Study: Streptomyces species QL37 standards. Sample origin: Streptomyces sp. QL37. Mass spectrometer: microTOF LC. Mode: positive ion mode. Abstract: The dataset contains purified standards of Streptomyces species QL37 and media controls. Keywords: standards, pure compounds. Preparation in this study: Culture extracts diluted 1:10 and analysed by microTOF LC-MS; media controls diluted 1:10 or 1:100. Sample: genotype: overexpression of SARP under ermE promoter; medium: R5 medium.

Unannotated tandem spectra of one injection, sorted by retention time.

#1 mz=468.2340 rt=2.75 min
# 50-100%
318.0857,319.0900,422.1954
# 15-50%
292.1043,302.0950,303.0913,317.0870,320.1051,337.1061,380.1453,423.1953,453.1280
# 4-15%
105.0682,143.0871,163.0392,197.0987,207.1120,259.0863,261.0812,267.1079,275.1040,277.0959,287.0812,291.1017,293.1120,295.1079,338.1251,339.0774,365.1088,366.1307,375.1364,381.1529,408.1310,421.1064,450.2234,454.1315

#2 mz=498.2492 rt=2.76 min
# 50-100%
317.1146
# 15-50%
289.1203,318.1154,335.1257,498.2468
# 4-15%
105.0696,121.0590,131.0791,143.0824,183.1076,207.1130,233.1251,267.0699,270.1459,285.0952,290.1284,291.1090,303.1070,315.1072,319.1109,320.1066,331.0984,334.1261,336.1329,359.0979,379.1281,397.1476,407.1270,423.1217,425.1373,435.1252,451.1225,453.1239,462.2247,480.2378,482.1036

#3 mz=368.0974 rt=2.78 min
# 50-100%
322.0920,368.0972
# 15-50%
307.0669,323.0935
# 4-15%
292.0450,324.0888,325.0774,335.0618,350.0856
# 0-4%
282.0593,283.0682,293.0460,308.0717,310.0546,320.0403,326.0836,332.0734,351.0880

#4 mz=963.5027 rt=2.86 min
# 50-100%
482.2537
# 15-50%
317.0879,381.2035,428.2193,446.2325,464.2427,483.2545
# 4-15%
119.0798,121.0643,131.0844,143.0856,145.0969,171.1173,219.1085,223.1097,225.1194,237.1226,247.1211,251.0994,261.0825,262.0883,303.1466,305.1531,318.0872,345.1859,362.2118,366.2356,382.2061,400.2234,404.2224,405.2138,422.2300,429.2202,447.2374,465.2482,484.2660

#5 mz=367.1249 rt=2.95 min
# 50-100%
269.0836,325.1122,349.1163
# 15-50%
307.0860,321.1261,326.1136
# 4-15%
237.0892,253.0882,254.0591,264.0826,268.0860,270.0884,275.0965,277.0862,279.0995,289.0807,291.0759,292.0806,293.0864,303.1086,305.1131,306.0938,308.0938,309.1053,317.1223,331.1186,350.1182
# 0-4%
240.0774,261.0717,262.0923,263.0856,278.0857,287.1085,290.0910,322.1152,324.1377

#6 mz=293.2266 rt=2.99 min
# 50-100%
105.0678,107.0833,121.0972
# 15-50%
91.0510,93.0673,95.0835,109.0963,119.0839,126.0925,131.0836,133.0978,135.1088,136.0773,143.0844,145.1012,149.0952,157.0995,158.1534,159.1139,161.0961,199.1447,213.1620,217.1585,223.1485,231.1779,241.1603,259.1690
# 4-15%
122.1016,123.0820,130.0762,150.1006,155.0851,163.1116,171.1142,242.1636,276.1952

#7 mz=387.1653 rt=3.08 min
# 50-100%
323.0927
# 15-50%
217.0493,270.0530,285.0758,308.0697,309.0753,324.0951,351.0870
# 4-15%
189.0554,218.0525,271.0564,286.0809,295.0946,305.0813,310.0806,336.0616,343.1229,355.1393,372.1465
# 0-4%
200.0943,202.0283,267.0760,281.0791,290.0579,291.0652,296.0951,325.1029,329.1204,331.1073,335.2385,352.0894,369.0974

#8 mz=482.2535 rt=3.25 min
# 50-100%
349.0529
# 15-50%
350.0531,351.0592,482.2520
# 4-15%
105.0676,119.0856,121.0644,131.0828,135.0788,143.0827,155.0828,157.0910,159.0902,171.1051,181.0999,187.0754,193.1011,195.1119,197.1011,206.1141,211.1123,218.1059,235.1212,243.1323,247.1201,249.1261,282.1505,291.1038,292.1082,303.1164,315.1630,318.0949,319.0965,420.0955,446.2309,464.2440

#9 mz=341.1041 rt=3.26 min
# 50-100%
275.1085,321.1109
# 15-50%
232.0876,247.1091,261.0874,263.0735,264.0812,276.1075,277.0878,278.0941,279.0951,293.1077,296.0999
# 4-15%
163.0339,216.0948,233.0927,237.0899,239.0741,240.0753,248.1087,250.0958,251.0976,253.0834,260.0802,262.0956,265.1075,280.1038,281.0837,291.0858,292.1009,294.1043,297.1078,303.1006,305.0872,306.0859,322.1148

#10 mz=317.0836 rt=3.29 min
# 50-100%
290.1206
# 15-50%
247.1012,275.0954
# 4-15%
258.0912,274.0879,291.1211
# 0-4%
246.0911,248.1022

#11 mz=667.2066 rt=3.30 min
# 50-100%
317.0831,318.1068,334.1086
# 15-50%
290.1171,335.1150
# 4-15%
291.1095,316.1064,316.1875,319.1075,355.2619,371.2647,377.0620,650.1988,667.2144
# 0-4%
105.0667,203.0308,247.1640,258.0834,275.0692,277.0901,289.0936,303.1065,309.1030,336.1196,337.1173,356.2760,373.2705,608.1622,632.1714,633.1622,651.1834

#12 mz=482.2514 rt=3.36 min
# 50-100%
316.0981,482.2558
# 15-50%
105.0667,119.0815,121.0651,131.0831,145.0729,157.0940,195.1133,317.0975,464.2425
# 4-15%
91.0504,107.0762,117.0682,129.0656,133.0704,135.0759,143.0836,147.0807,155.0809,197.1057,207.1141,213.1253,219.1174,233.1322,249.1240,259.1317,260.1492,261.1322,290.1300,291.1180,318.0995,428.2252,437.1902,446.2336,465.2331

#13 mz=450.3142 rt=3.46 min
# 50-100%
321.2581,339.2701,414.3010
# 15-50%
215.1794,340.2733,415.3022
# 4-15%
105.0681,107.0830,109.0988,119.0845,121.1002,133.0988,135.1151,145.1006,147.1155,149.1281,158.0824,159.1144,161.1307,187.1466,199.1477,201.1636,211.1487,213.1614,225.1620,227.1790,229.1709,231.1745,239.1805,243.1911,257.1904,304.1903,306.2062,318.2071,322.2596,436.1192

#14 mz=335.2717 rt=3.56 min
# 50-100%
288.0837,303.1039,304.1292
# 15-50%
271.0771,273.0911,274.0927,275.0996,277.0919,287.0710,289.0958,291.1002,295.0988,302.0961,305.1222,317.1104,318.1180,319.1003,320.1036,321.1075
# 4-15%
245.0939,248.0914,257.0962,259.0931,263.0856,276.0793,278.0923,279.0991,280.0727,285.0923,290.1102,292.0734,293.1165,296.0998,306.0940,332.1333,333.1277

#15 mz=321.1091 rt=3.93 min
# 50-100%
205.0758,279.0866
# 15-50%
233.0709,261.0682,280.0898,303.1017
# 4-15%
206.0752,225.0684,229.0622,232.0850,234.0750,260.0822,262.0723,264.0801,275.1058,276.1057,288.0796,289.0712,290.0959,291.0992,304.1014,306.0901,307.0713,321.1112
# 0-4%
180.0470,211.0488,236.0835,245.0949,247.0959,263.0771,265.0919,278.0938,281.0920,293.1116,305.1038,308.0757

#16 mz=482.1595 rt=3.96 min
# 50-100%
317.0814
# 15-50%
291.0962,318.0833
# 4-15%
155.0896,156.0913,165.0577,238.0610,274.0770,287.0654,303.1060,304.1171,305.0962,312.2972,319.0882,331.0902,336.1146,343.0880,347.0989,348.2552,367.1908,367.2967,416.2028,479.3190,480.2852
# 0-4%
105.0614,119.0830,189.1283,209.1394,211.1454,239.0650,239.1399,265.1098,295.2557,320.0943,333.1031,339.1497

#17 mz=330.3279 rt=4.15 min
# 50-100%
244.1473,312.3212
# 15-50%
88.0715,98.0630,106.0841,109.0986,120.0783,121.1011,126.0871,135.1219,230.0483,243.1418,259.0965,262.1263,271.1429,273.0643,284.3042,288.0857,289.0857,290.1533,296.0945,301.0995,302.0763,311.2465,313.3321,315.1259,316.1068,317.0818,328.2798

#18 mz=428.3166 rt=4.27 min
# 50-100%
289.0858,317.1031
# 15-50%
290.0915,291.0995,386.1770,425.1987,426.2281
# 4-15%
98.0918,105.0583,121.0636,131.0879,136.0751,137.1254,171.1148,234.0508,261.1016,263.1992,279.1014,285.3049,291.1970,293.0693,293.2012,299.2852,305.1364,318.1045,330.1275,331.1291,333.0655,340.1631,369.2841,376.0142,383.1624,386.3134,393.0596,409.0887,414.1780

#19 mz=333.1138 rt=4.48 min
# 50-100%
333.1125
# 15-50%
318.0897
# 4-15%
259.0834,275.0835,287.1038,290.0870,303.0701,304.0724,305.0984,315.0950,317.0912,319.0938
# 0-4%
203.0855,231.0820,241.1022,244.0793,245.0910,247.0762,258.0755,262.0628,270.1021,272.0816,276.0831,277.0829,285.0930,286.0701,288.1002,289.0958,291.0934,297.0947,298.1010,300.0771,301.0878,306.0991,316.1034,320.0978

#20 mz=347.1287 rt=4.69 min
# 50-100%
333.0484,347.1288
# 15-50%
305.0738,317.0845,320.0722,332.1042
# 4-15%
259.0769,277.0800,287.0731,288.0592,290.0632,304.0647,306.0840,334.0508
# 0-4%
231.0794,247.0735,258.0711,260.0846,261.1064,262.0643,263.0673,269.0604,275.0721,276.0758,286.0646,289.0898,291.0681,299.0765,300.0901,301.1244,316.0872,318.0859,319.1214,321.0778,329.1160,331.1029

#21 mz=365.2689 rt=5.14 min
# 50-100%
365.2717
# 15-50%
251.0407
# 4-15%
121.1031,123.1134,132.1023,149.0229,184.9947,189.0148,193.0535,252.0457,292.2686,301.1013,307.1398,321.1515,325.2085,346.0808,347.0920
# 0-4%
363.2786

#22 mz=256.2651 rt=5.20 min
# 50-100%
256.2663
# 15-50%
93.0665,97.0928,107.0815,121.0994
# 4-15%
88.0662,91.0504,95.0818,109.0965,111.0802,135.1149
# 0-4%
96.0821,105.0725,108.0910,122.0945,125.0952,149.1317,161.9728,175.9899,177.1059

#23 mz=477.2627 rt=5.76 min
# 50-100%
291.1008,401.2255,475.1341
# 15-50%
94.0624,124.0773,155.0834,173.0986,183.0751,215.1484,245.1143,251.0509,261.1172,276.1321,279.0981,286.1841,292.1084,303.1020,305.1030,306.1076,307.1047,308.1270,317.1348,320.1118,321.1174,329.1145,343.0841,363.1651,365.2902,402.2292,418.2261,435.2941,441.3381,459.2430,474.3516,474.8396,475.3732

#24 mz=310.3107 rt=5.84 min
# 50-100%
310.3100
# 4-15%
109.0998,256.2679,271.2705,289.0894
# 0-4%
97.0980,128.1033,135.1135,268.2535,270.2805,308.2808

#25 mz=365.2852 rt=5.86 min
# 50-100%
365.2906
# 15-50%
95.0828,105.0656,143.0922,145.1031,147.1166,159.1154,363.2695
# 4-15%
91.0543,93.0654,107.0788,109.0966,115.0376,119.0847,121.0952,123.1096,129.0626,131.0898,133.1019,135.1152,137.1275,141.0638,161.1298,169.1099,173.1352,177.0652,177.1764,197.1142,199.1404,227.1793,231.2052,233.2241,247.2418,315.2964,317.3339,346.0750

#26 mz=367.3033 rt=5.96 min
# 50-100%
367.3052
# 15-50%
95.0821,109.0979,365.2875
# 4-15%
93.0698,107.0885,111.1143,119.0839,121.1023,126.0370,135.1195,137.1308,149.1259,183.1809,203.0400,225.1718,233.2321,273.2590,313.3029,315.3063,317.3244,322.0895,348.2824,349.3333
# 0-4%
105.0700,123.1131,161.1246,165.1413,229.1542,332.1299

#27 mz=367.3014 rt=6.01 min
# 50-100%
126.0351
# 15-50%
367.3029
# 4-15%
109.0987,127.0393,365.2873
# 0-4%
99.0235,107.0846,121.1033,317.3240

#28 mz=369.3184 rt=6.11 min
# 50-100%
367.3033,369.3160
# 15-50%
95.0838,109.0990,319.3337
# 4-15%
93.0669,96.0799,97.0953,99.0054,107.0875,113.0348,123.1194,183.1950,184.1745,201.1286,217.1576,226.2469,315.3174,317.3251,318.3237,336.0966,349.3229,350.3163,351.3014,366.3151
# 0-4%
245.1989

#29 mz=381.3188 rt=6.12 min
# 50-100%
381.3216
# 15-50%
109.1002,379.3045
# 4-15%
93.0671,95.0838,111.1131,121.1061,123.1125,135.1212,137.1325,147.0788,149.1302,217.1579,233.2306,257.2004,273.2667,329.3239,331.3416,364.3220,378.2929
# 0-4%
96.0795,107.0803,131.0787,151.1421,165.1632,183.1319,220.2093,247.2532,261.2561,289.2866,327.3126,330.3191,332.3280

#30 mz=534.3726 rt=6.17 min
# 50-100%
377.1897,532.3597
# 15-50%
282.2857,291.1009,321.1221,335.0905,378.1968,433.2503,532.8585
# 4-15%
215.0339,216.0312,255.2249,261.0745,265.0627,275.1017,278.1107,279.1038,280.1200,281.3020,283.2680,293.1134,303.1080,304.0992,307.0941,322.1307,336.0888,363.1705,408.7922,434.2589,439.8215,441.8041,457.8156,489.3166,490.3108,531.3031,531.4085

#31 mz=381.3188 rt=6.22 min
# 50-100%
126.0358,381.3184
# 15-50%
379.3008
# 4-15%
95.0829,99.0252,107.0854,109.0994,121.0962,123.1168,127.0391,135.1171,137.1296,193.1892,207.2023,329.3126,331.3320
# 0-4%
93.0671,96.0859,97.1004,111.1093,119.0693,151.1469,155.0803,157.1021,219.2185,227.1954,245.2149,249.2624,259.2054,263.2678,273.2002,275.2853,287.2781,299.3112,364.3137,367.3217

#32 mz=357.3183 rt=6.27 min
# 50-100%
357.3173
# 15-50%
355.3045
# 4-15%
95.0828,97.1013,109.0963,111.1132,231.1763,245.2115,259.2143,287.2349,294.0801,295.1056,301.2586,309.1160,318.0934,336.1074,337.1081,354.3676
# 0-4%
355.1652

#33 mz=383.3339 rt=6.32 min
# 50-100%
383.3347
# 15-50%
381.3220
# 4-15%
95.0817,109.0997,231.1782,259.2035,331.3343,333.3424
# 0-4%
97.0936,107.0856,110.1017,111.1226,115.0574,121.1025,123.1157,135.1127,149.1297,161.1002,177.1589,203.1501,217.1686,219.2158,235.2508,243.0842,243.1785,245.1959,247.2455,249.2501,257.2079,261.0698,263.2698,269.3085,287.2516,293.1152,332.3373,365.3268

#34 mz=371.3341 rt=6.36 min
# 50-100%
371.3327
# 15-50%
369.3218
# 4-15%
95.0826,97.0950,109.0981,231.1745
# 0-4%
98.0603,101.0402,105.0322,111.1212,119.0532,123.1097,129.0581,149.0544,161.1063,203.1444,217.1536,218.1933,219.1898,245.2018,249.2596,259.2118,260.2038,263.2703,273.2185,287.2501,301.2487,312.3210,315.2653,319.3319,322.1016,353.3302,354.3315,368.3076,368.4165,369.1499

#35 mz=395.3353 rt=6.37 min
# 50-100%
126.0373,395.3357
# 15-50%
109.0990,393.3179
# 4-15%
95.0818,107.0864,123.1167,133.0971,163.1480,259.2181,261.2628,343.3370,345.3551
# 0-4%
97.1001,98.0982,99.0239,121.1011,122.1067,127.0425,135.1206,141.0491,145.0753,147.1093,149.1319,175.1452,191.1760,199.1519,217.1661,219.2076,271.2135,273.2491,275.2758,303.2932,344.3440,346.3527,347.3616

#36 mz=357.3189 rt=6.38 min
# 50-100%
357.3211
# 15-50%
355.3011
# 4-15%
95.0830,97.0980,105.0264,207.1347,253.0915,273.2307,275.1172,309.0911,310.1136,337.1068,337.2629,339.3138,341.1151,354.3709,355.1388

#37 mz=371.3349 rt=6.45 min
# 50-100%
371.3370
# 15-50%
369.3217
# 4-15%
109.0933,255.2096,259.2091,273.2265,368.3871
# 0-4%
313.2401

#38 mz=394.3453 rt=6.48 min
# 50-100%
394.3462
# 15-50%
91.0534,109.0985,121.1004,123.1168,135.1181,343.3380,392.3935
# 4-15%
95.0828,107.0791,179.1788,246.2242,249.2738,253.1690,259.2090,273.2243,344.3383,345.3622,379.3326,391.1801

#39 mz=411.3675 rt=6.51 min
# 50-100%
409.3490,411.3661
# 15-50%
95.0833,109.1046,359.3792,408.3474
# 4-15%
91.0460,96.0791,97.1047,107.0879,121.0992,123.1119,124.1235,135.1140,147.1220,149.1374,207.2120,217.1788,219.2229,243.2146,245.1938,257.2249,259.2146,261.1039,271.2424,273.2445,285.2193,289.2916,326.3156,332.3472,361.3836,367.3539,377.3502,393.3683

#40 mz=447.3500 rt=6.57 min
# 50-100%
445.2484,445.3332,447.3477
# 15-50%
399.3691,405.3205,407.3353
# 4-15%
149.1370,163.1130,217.1905,231.1343,321.1937,371.3432,399.2347,400.3713,403.2968,406.3440,408.3306
